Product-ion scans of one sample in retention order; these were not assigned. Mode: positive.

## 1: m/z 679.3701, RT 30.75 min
>50%: 621.314. 15-50%: 184.074 353.190 457.478. <15%: 135.027 572.228 542.538 277.213 616.424 251.148 256.045 381.932 252.954 262.118.

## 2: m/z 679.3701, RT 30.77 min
>50%: 621.424. <15%: 661.657 623.272 662.576 622.383 336.340 366.294 337.316 318.234 615.622 210.083 439.778 490.194 363.263.

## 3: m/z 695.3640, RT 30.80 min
>50%: 311.207 678.531 677.589 639.363. 15-50%: 553.532 582.541 637.492 686.669 476.279 506.910 537.369 421.307 622.388 489.276.

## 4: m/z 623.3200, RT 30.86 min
>50%: 567.299 434.216 566.301 433.219. 15-50%: 354.216 510.266 417.192 511.252 435.236 353.218. <15%: 565.377 377.173 336.222 355.207.

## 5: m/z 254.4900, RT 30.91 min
>50%: 211.098 114.950 238.757 206.069 141.943.

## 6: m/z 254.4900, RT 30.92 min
>50%: 237.275 219.153. <15%: 153.117 163.074 167.034 139.167 156.040.

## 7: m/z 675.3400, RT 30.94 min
>50%: 563.217. 15-50%: 619.280. <15%: 507.154.

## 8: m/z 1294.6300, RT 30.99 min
>50%: 975.842. 15-50%: 976.466 974.807. <15%: 1070.723 984.619 977.173 658.735.

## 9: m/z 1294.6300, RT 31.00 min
>50%: 975.871. 15-50%: 974.842 976.865. <15%: 583.303 659.430 1067.375 845.889 660.418.

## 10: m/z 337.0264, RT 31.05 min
>50%: 162.975 83.047. 15-50%: 141.054 239.035 174.982 159.041 254.980 307.006 319.272 227.008. <15%: 181.075 220.992 151.011 211.100.

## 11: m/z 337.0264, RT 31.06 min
>50%: 162.988 83.033 141.020. 15-50%: 239.004 174.963 159.070 254.978 227.026 307.080. <15%: 319.202 150.964 181.031 221.052 257.062.

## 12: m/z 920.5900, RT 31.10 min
>50%: 639.339 638.359 637.353. <15%: 581.416 582.343.

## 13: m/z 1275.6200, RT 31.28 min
>50%: 638.344 637.354 639.353. 15-50%: 582.310 581.272 583.328 525.281. <15%: 526.206 527.189 636.695 471.232 469.208.

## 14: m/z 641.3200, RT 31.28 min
>50%: 585.260. 15-50%: 584.257 641.324 529.197 528.194. <15%: 396.099 395.095 527.191 583.260 397.101 472.132 394.096 339.032.

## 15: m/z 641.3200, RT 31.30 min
>50%: 585.305 584.345. <15%: 583.313 585.909 529.336 528.301.

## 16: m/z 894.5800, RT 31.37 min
>50%: 639.396 638.398. 15-50%: 637.470.

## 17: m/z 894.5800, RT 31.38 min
>50%: 639.338 638.352. 15-50%: 637.398. <15%: 582.368 640.385.

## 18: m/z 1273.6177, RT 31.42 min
>50%: 637.308. 15-50%: 581.265 525.221. <15%: 638.365.

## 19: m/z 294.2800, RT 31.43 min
>50%: 265.287 277.246 259.246. 15-50%: 182.166 196.220 276.229. <15%: 210.240 149.146 170.147 179.225 245.187 109.117 224.217 189.197.

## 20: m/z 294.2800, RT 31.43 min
>50%: 277.281 265.289 259.255. 15-50%: 196.193 182.119 210.264 175.157 170.141 245.208 198.145. <15%: 128.128 161.190 179.127 142.126.

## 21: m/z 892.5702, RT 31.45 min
>50%: 581.249. 15-50%: 637.312 525.181 256.266. <15%: 393.091 526.174 510.138.

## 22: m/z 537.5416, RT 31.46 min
>50%: 256.266. 15-50%: 282.282. <15%: 469.104 247.243 300.070 97.102 143.816 278.835 150.816 417.844 244.814 353.261 459.236 516.758.

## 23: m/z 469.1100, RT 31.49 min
>50%: 413.061. 15-50%: 239.051 414.065. <15%: 227.050 141.072 159.083 169.079 283.114 240.054 175.018 295.114 257.061 337.029 221.040.

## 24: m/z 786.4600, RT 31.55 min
>50%: 786.449 741.473 283.283 769.600. 15-50%: 311.285 184.015 345.270 287.207 658.545 748.269 537.546 768.262 397.437. <15%: 561.433.

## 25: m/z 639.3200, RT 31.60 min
>50%: 583.255. 15-50%: 582.252 527.192 639.318. <15%: 526.189 394.094 395.095 393.091 338.031 525.182 581.247 337.027 339.032.

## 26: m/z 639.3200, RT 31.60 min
>50%: 583.295 582.361. <15%: 581.353 527.278 526.258 584.083.

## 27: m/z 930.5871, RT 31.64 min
>50%: 311.368. 15-50%: 637.270 912.414 649.318. <15%: 916.554 872.709 913.690 758.964 294.309 874.656 295.173 715.287 443.532 267.211.

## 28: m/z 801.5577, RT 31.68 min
>50%: 219.134. 15-50%: 784.379. <15%: 728.518 203.080 219.762 560.370 782.992 504.411 672.372.

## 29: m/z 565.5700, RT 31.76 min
>50%: 509.189 283.266 282.281 284.239. <15%: 281.262 335.198 297.140 453.146 279.188 327.403 271.253 509.856 547.663 310.373.

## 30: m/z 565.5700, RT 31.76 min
>50%: 509.189 283.260. 15-50%: 282.272 284.264 309.340. <15%: 271.324 335.229 297.173 453.178 279.176 547.566 529.363 266.269 377.140.

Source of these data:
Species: Mus musculus
MS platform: LTQ Orbitrap Velos
Preparation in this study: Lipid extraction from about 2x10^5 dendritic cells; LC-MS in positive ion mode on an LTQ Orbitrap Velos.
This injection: method: lipidomics, positive mode, LTQ Orbitrap Velos; time: 0 h; treatment: untreated; material: dendritic cells
Study: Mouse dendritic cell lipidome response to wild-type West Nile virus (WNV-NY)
